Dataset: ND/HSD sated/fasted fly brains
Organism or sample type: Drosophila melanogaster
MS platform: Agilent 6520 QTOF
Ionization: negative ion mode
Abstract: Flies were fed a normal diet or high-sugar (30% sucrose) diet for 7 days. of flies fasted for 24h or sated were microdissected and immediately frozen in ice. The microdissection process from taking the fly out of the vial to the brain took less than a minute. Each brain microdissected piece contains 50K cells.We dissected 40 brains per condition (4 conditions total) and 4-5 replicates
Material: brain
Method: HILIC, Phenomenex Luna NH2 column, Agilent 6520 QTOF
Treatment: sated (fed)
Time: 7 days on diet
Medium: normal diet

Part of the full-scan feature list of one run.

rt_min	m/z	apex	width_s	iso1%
2.81	285.046	7.2e2	11	-
2.83	810.535	1.2e3	9	-
2.83	1030.013	9.2e2	85	-
2.83	818.585	7.6e2	10	-
2.85	826.522	1.2e3	12	-
2.85	120.036	1.0e3	6	-
2.85	261.060	7.3e2	11	-
2.85	807.993	6.5e2	13	-
2.85	802.491	6.5e2	7	-
2.86	283.263	1.8e3	7	-
2.86	766.540	6.9e2	7	-
2.88	676.526	1.6e3	7	-
2.88	196.038	8.1e2	7	-
2.88	764.522	6.9e2	14	-
2.90	674.508	1.7e3	7	-
2.90	880.021	1.7e3	140	-
2.90	798.489	1.0e3	14	75
2.90	824.515	1.0e3	14	-
2.90	822.501	8.0e2	11	50
2.91	662.477	2.0e3	6	34
2.91	253.215	1.4e3	8	-
2.91	800.492	1.3e3	13	-
2.91	684.461	9.2e2	7	-
2.91	796.477	7.9e2	13	-
2.91	111.020	7.5e2	28	-
2.96	285.043	8.2e2	17	-
2.96	138.940	7.1e2	23	-
2.98	205.159	1.3e3	18	-
3.00	152.933	8.9e2	33	-
3.03	388.814	7.7e2	17	-
3.03	300.262	6.9e2	14	-
3.05	282.275	7.8e2	18	-
3.06	235.181	1.9e3	30	-
3.08	709.526	1.8e3	16	-
3.08	247.059	7.4e2	6	-
3.10	319.150	6.5e2	27	-
3.13	285.099	1.9e3	127	22
3.13	278.248	1.6e3	19	-
3.13	177.039	8.2e2	17	-
3.15	609.377	1.1e3	10	-
3.15	354.853	6.9e2	13	-
3.16	281.267	2.2e3	9	-
3.16	352.857	6.9e2	12	-
3.18	116.962	2.0e3	54	-
3.18	681.493	1.6e3	16	42
3.18	697.473	9.1e2	11	-
3.20	193.060	1.1e3	9	-
3.20	459.292	8.9e2	11	-
3.20	233.044	8.7e2	18	-
3.20	326.109	8.1e2	31	-
3.21	199.170	1.1e3	67	-
3.23	192.069	1.1e3	15	-
3.23	138.941	8.1e2	35	-
3.23	705.552	7.6e2	13	56
3.23	253.021	6.8e2	21	-
3.25	134.047	1.6e3	30	-
3.25	304.063	7.1e2	8	-
3.26	653.463	9.6e2	13	45
3.28	193.057	1.2e3	7	-
3.28	192.902	1.0e3	53	-
3.31	258.919	1.3e3	26	-
3.31	966.785	7.2e2	12	-
3.33	603.453	1.5e3	13	41
3.33	302.065	1.2e3	17	-
3.33	596.331	1.2e3	11	56
3.33	677.522	1.2e3	14	52
3.35	233.044	8.8e2	23	-
3.35	675.507	8.2e2	18	52
3.38	494.360	1.8e3	10	34
3.38	243.062	1.1e3	31	-
3.38	255.032	1.1e3	11	-
3.38	649.490	9.3e2	11	-
3.38	177.044	7.1e2	10	-
3.38	701.532	6.7e2	14	-
3.40	718.543	8.9e2	11	-
3.40	187.038	7.3e2	20	-
3.40	230.983	6.5e2	11	-
3.41	1031.979	1.2e3	5	-
3.41	508.337	1.2e3	12	-
3.41	392.111	9.8e2	8	-
3.41	261.061	9.4e2	8	-
3.41	292.888	9.4e2	45	-
3.41	803.560	8.0e2	10	-
3.41	615.533	7.5e2	11	-
3.41	627.557	7.0e2	17	-
3.43	328.266	1.4e3	6	-
3.43	176.982	1.2e3	76	-
3.43	114.925	7.6e2	29	-
3.45	506.326	1.6e3	11	29
3.45	330.985	8.0e2	8	-
3.45	836.419	6.5e2	9	-
3.46	502.289	1.6e3	12	22
3.46	282.259	7.3e2	6	-
3.51	718.529	1.2e3	16	-
3.51	173.036	1.0e3	5	-
3.51	560.296	9.4e2	9	-
3.51	538.256	9.0e2	12	-
3.51	776.539	7.9e2	10	-
3.51	253.018	6.8e2	44	-
3.53	120.038	9.7e2	42	-
3.53	281.033	8.0e2	18	-
3.55	767.522	2.2e3	14	71
3.55	796.513	1.9e3	14	46
3.55	536.249	1.6e3	14	-
3.55	208.933	1.2e3	38	-
3.55	578.256	9.5e2	15	45
3.55	957.594	8.5e2	10	-
3.56	255.034	1.3e3	33	-
3.56	516.251	1.3e3	17	-
3.56	392.111	1.2e3	19	-
3.56	955.582	8.5e2	9	-
3.58	247.044	1.8e3	24	-
3.58	770.523	1.2e3	11	-
3.58	552.227	9.8e2	18	46
3.58	177.041	8.7e2	40	-
3.58	818.576	8.2e2	38	-
3.60	534.240	1.1e3	13	-
3.60	576.248	8.8e2	16	-
3.60	953.566	8.0e2	10	64
3.60	452.467	7.2e2	9	-
3.60	558.276	7.2e2	11	53
3.61	669.278	1.9e3	22	-
3.61	514.234	1.1e3	18	-
3.61	691.972	8.8e2	9	-
3.61	816.570	6.8e2	81	-
3.63	464.279	1.3e3	13	-
3.63	953.559	6.8e2	8	76
3.65	152.065	7.6e2	14	-
3.66	754.572	6.9e2	27	-
3.68	349.240	2.0e3	13	-
3.68	473.273	1.6e3	14	-
3.68	196.038	1.3e3	17	-
3.68	929.564	9.1e2	13	-
3.68	733.589	8.9e2	12	-
3.68	496.246	8.2e2	15	-
3.68	256.235	7.6e2	35	-
3.68	842.582	7.3e2	25	-
3.68	198.953	6.8e2	9	-
3.70	356.135	1.9e3	49	25
3.70	409.263	1.5e3	16	-
3.70	927.546	8.6e2	10	49
3.70	550.224	8.1e2	9	-
3.71	508.220	1.0e3	13	-
3.71	277.216	8.5e2	10	-
3.71	488.221	7.3e2	9	-
3.71	333.009	6.6e2	12	-
3.71	757.581	6.5e2	15	-
3.73	280.263	1.6e3	32	-
3.73	247.046	1.3e3	9	-
3.73	820.395	1.2e3	10	-
3.73	718.536	1.0e3	19	-
3.73	532.258	7.8e2	13	-
3.75	732.585	1.9e3	17	-
3.75	365.236	1.7e3	11	40
3.76	210.917	1.5e3	35	-
3.78	395.247	2.1e3	16	32
3.78	479.479	7.9e2	9	-
3.80	483.302	9.5e2	15	-
3.80	209.067	8.6e2	16	-
3.80	661.252	6.9e2	15	-
3.81	155.945	1.1e3	11	-
3.81	173.037	8.7e2	14	-
3.81	227.203	8.0e2	9	-
3.81	352.221	7.1e2	15	-
3.83	439.273	1.5e3	15	25
3.83	689.545	1.1e3	15	-
3.83	842.423	9.5e2	11	-
3.85	383.233	7.7e2	20	-
3.86	451.451	1.9e3	18	41
3.86	737.226	7.3e2	13	58
3.86	569.261	6.9e2	17	-
3.88	192.068	7.8e2	12	-
3.90	242.077	1.3e3	41	-
3.90	475.353	1.1e3	18	-
3.90	254.959	7.2e2	15	-
3.90	729.348	6.8e2	15	-
3.91	513.310	1.7e3	18	37
3.91	247.046	1.0e3	6	-
3.91	150.935	8.1e2	26	-
3.93	424.425	1.2e3	15	-
3.95	718.519	7.8e2	4	-
3.95	437.434	7.3e2	19	-
3.95	661.529	6.7e2	7	-
3.96	421.404	1.5e3	28	-
3.96	281.251	6.9e2	9	-
3.98	227.200	8.2e2	31	-
4.00	368.976	1.2e3	14	-
4.00	557.334	9.4e2	15	-
4.00	793.504	7.5e2	22	60
4.00	324.194	7.0e2	6	-
4.01	193.050	1.3e3	13	-
4.01	573.331	9.2e2	17	-
4.03	464.269	1.6e3	13	-
4.05	409.405	1.4e3	21	34
4.06	192.901	8.4e2	17	-
4.08	210.920	1.2e3	8	-
4.08	499.295	1.1e3	16	-
4.08	465.433	6.9e2	13	-
4.08	736.498	6.6e2	7	-
4.10	455.267	1.6e3	20	27
4.10	152.934	6.6e2	9	-
4.11	529.303	1.4e3	19	-
4.11	543.317	7.9e2	16	-
4.11	419.386	6.7e2	16	-
4.13	349.202	1.3e3	9	-
4.13	193.054	1.2e3	57	-
4.13	718.499	1.1e3	15	-
4.13	285.046	8.7e2	21	-
4.13	312.179	6.6e2	6	-
4.15	280.167	1.0e3	25	-
4.15	192.905	1.0e3	8	-
4.15	349.208	8.8e2	11	-
4.20	383.352	1.3e3	7	35
4.20	513.164	8.0e2	22	-
4.20	361.004	6.9e2	8	-
4.21	441.115	1.2e3	7	-
4.21	192.901	6.5e2	6	-
4.23	391.211	7.6e2	12	-
4.23	176.928	7.0e2	25	-
4.23	426.352	6.7e2	12	-
4.26	517.089	1.6e3	17	34
4.28	403.333	1.1e3	17	-
4.28	113.024	7.3e2	54	-
4.28	439.378	7.1e2	19	-
4.30	1000.923	2.2e3	60	-
4.30	441.110	1.3e3	6	21
4.30	463.345	1.1e3	12	-
4.30	437.402	7.2e2	17	-
4.31	440.113	1.6e3	19	-
4.31	421.219	9.5e2	8	-
4.33	176.045	2.2e3	27	-
4.33	383.349	9.8e2	9	-
4.33	199.171	9.1e2	8	-
4.33	177.041	8.8e2	18	-
4.33	192.904	8.0e2	11	-
4.33	718.519	7.6e2	18	-
4.35	294.177	1.6e3	5	-
4.35	210.918	1.5e3	13	-
4.35	121.029	1.2e3	34	-
4.35	233.045	9.5e2	30	-
4.35	577.125	6.5e2	15	-
4.36	177.036	7.1e2	8	-
4.36	361.009	7.0e2	18	-
4.38	365.341	2.0e3	18	30
4.38	717.525	1.6e3	34	-
4.38	688.534	1.3e3	10	-
4.38	432.279	1.1e3	20	-
4.40	173.957	2.0e3	281	-
4.40	186.972	6.8e2	18	-
4.41	425.361	8.9e2	15	-
4.41	409.371	7.5e2	15	-
4.43	477.165	7.5e2	23	-
4.43	314.167	7.2e2	10	-
4.43	241.070	7.1e2	9	-
4.45	247.046	1.3e3	17	-
4.45	487.132	1.1e3	15	-
4.45	251.133	8.5e2	10	-
4.46	304.199	9.1e2	8	-
4.46	135.970	8.4e2	32	-
4.46	321.200	7.6e2	13	-
4.48	983.993	2.0e3	17	12
4.48	120.037	1.4e3	8	-
4.48	261.060	1.2e3	5	-
4.48	435.083	1.1e3	16	-
4.48	341.104	9.8e2	8	-
4.48	1031.980	7.6e2	85	-
4.48	184.016	6.9e2	15	-
4.48	354.343	6.7e2	8	-
4.50	176.046	1.6e3	13	-
4.50	340.202	8.7e2	10	-
4.50	323.182	8.4e2	8	-
4.51	435.314	1.2e3	20	-
4.51	718.527	7.0e2	15	-
4.53	292.890	1.0e3	55	-
4.53	250.142	7.8e2	11	-
4.53	702.542	7.0e2	32	-
4.55	486.134	1.9e3	18	-
4.55	156.947	1.4e3	25	-
4.55	176.983	1.3e3	73	-
4.55	279.165	1.1e3	7	-
4.55	563.109	9.7e2	12	37
4.55	478.290	8.7e2	33	-
4.56	258.921	1.5e3	123	-
4.56	307.158	1.3e3	18	-
4.56	984.002	9.4e2	11	-
4.56	958.970	7.8e2	69	-
4.56	209.070	6.5e2	31	-
4.58	227.199	9.5e2	20	-
4.58	89.025	8.6e2	5	-
4.60	361.006	9.9e2	17	-
4.60	199.170	8.1e2	13	-
4.61	194.938	2.0e3	115	-
4.61	337.312	1.7e3	14	-
4.61	205.158	8.0e2	50	-
4.63	247.045	1.8e3	30	-
4.65	336.898	1.6e3	76	-
4.65	177.042	9.6e2	14	-
4.70	233.045	1.0e3	45	-
4.70	212.076	8.2e2	24	-
4.70	216.036	7.7e2	18	-
4.71	177.037	8.0e2	5	-
4.73	234.922	8.2e2	40	-
4.75	131.090	8.2e2	39	-
4.75	223.101	7.4e2	9	-
4.76	208.071	1.5e3	11	-
4.76	233.924	7.5e2	33	-
4.78	254.905	8.3e2	37	-
4.78	150.939	7.2e2	9	-
4.81	261.057	8.8e2	27	-
4.81	212.913	8.5e2	7	-
4.83	745.539	1.0e3	16	-
4.83	310.283	9.2e2	12	-
4.83	285.044	9.2e2	42	-
4.85	270.880	1.4e3	46	-
4.85	192.905	8.7e2	11	-
4.85	176.928	8.2e2	29	-
4.85	439.108	7.3e2	9	-
4.85	223.098	6.8e2	9	-
4.86	288.906	6.5e2	13	-
4.88	309.157	1.5e3	9	-
4.88	134.973	7.8e2	13	-
4.91	176.045	2.0e3	135	-
4.93	138.940	7.4e2	70	-
4.93	120.036	6.8e2	6	-
4.95	210.921	1.8e3	55	-
4.95	712.492	1.1e3	15	-
4.96	1030.014	1.1e3	18	-
4.96	253.021	9.0e2	14	-
4.98	365.263	2.0e3	19	22
4.98	286.911	1.3e3	42	-
4.98	249.034	1.2e3	14	-
4.98	367.246	1.1e3	21	-
4.98	135.971	7.0e2	25	-
4.98	307.263	6.9e2	21	-
5.00	401.232	1.0e3	14	-
5.00	340.328	8.2e2	8	-
5.00	295.263	7.6e2	14	-
5.01	376.220	1.2e3	35	-
5.01	882.526	6.8e2	6	-
5.03	192.902	1.1e3	19	-
5.03	298.157	9.4e2	13	-
5.03	486.282	8.3e2	10	-
5.03	312.906	6.9e2	10	-
5.05	156.947	1.3e3	22	-
5.06	375.217	1.4e3	5	-
5.06	177.040	8.9e2	20	-
5.06	179.054	6.6e2	36	-
5.08	457.227	1.1e3	22	-
5.08	288.908	6.9e2	18	-
5.10	247.044	1.6e3	15	-
5.10	208.070	1.5e3	162	-
5.10	715.509	9.7e2	13	-
5.11	378.236	1.7e3	17	-
5.11	270.881	1.1e3	13	-
5.11	363.248	1.1e3	20	-
5.13	399.218	6.9e2	17	-
5.16	285.102	2.1e3	4	-
5.21	361.232	7.5e2	17	-
5.21	850.559	7.2e2	13	-
5.21	1034.992	6.6e2	71	-
5.21	261.057	6.6e2	10	-
5.23	193.054	1.5e3	57	-
5.25	285.099	1.7e3	9	-
5.26	884.532	7.6e2	30	-
5.26	846.550	6.5e2	17	-
5.28	882.519	1.6e3	36	-
5.28	849.550	8.1e2	30	-
5.28	919.489	7.7e2	28	-
5.28	292.887	7.6e2	9	-
5.30	899.496	8.1e2	26	54
5.31	897.487	1.5e3	36	-
5.31	235.182	1.3e3	25	-
5.31	845.534	1.3e3	16	-
5.31	865.570	1.2e3	26	33
5.31	339.215	8.1e2	9	-
5.33	883.528	1.8e3	32	-
5.35	265.151	1.6e3	5	-
5.35	337.234	1.5e3	18	36
5.35	209.075	6.5e2	21	-
5.36	373.203	1.3e3	29	-
5.36	848.552	8.3e2	17	-
5.36	177.039	7.4e2	15	-
5.36	280.387	7.2e2	23	-
5.36	898.490	6.8e2	37	-
5.38	895.474	1.1e3	36	-
5.40	271.229	8.7e2	10	-
5.40	915.484	8.4e2	29	52
5.41	268.235	8.8e2	15	-
5.41	350.211	8.3e2	7	-
5.41	285.044	7.4e2	13	-
5.41	239.125	7.2e2	10	-
5.43	193.052	1.3e3	11	-
5.43	235.180	1.1e3	13	-
5.45	691.977	1.6e3	4	-
5.45	939.508	8.9e2	10	-
5.45	958.973	8.0e2	94	-
5.45	129.091	7.8e2	40	-
5.45	339.207	7.1e2	6	-
5.46	224.055	9.3e2	17	-
5.46	941.526	8.5e2	16	48
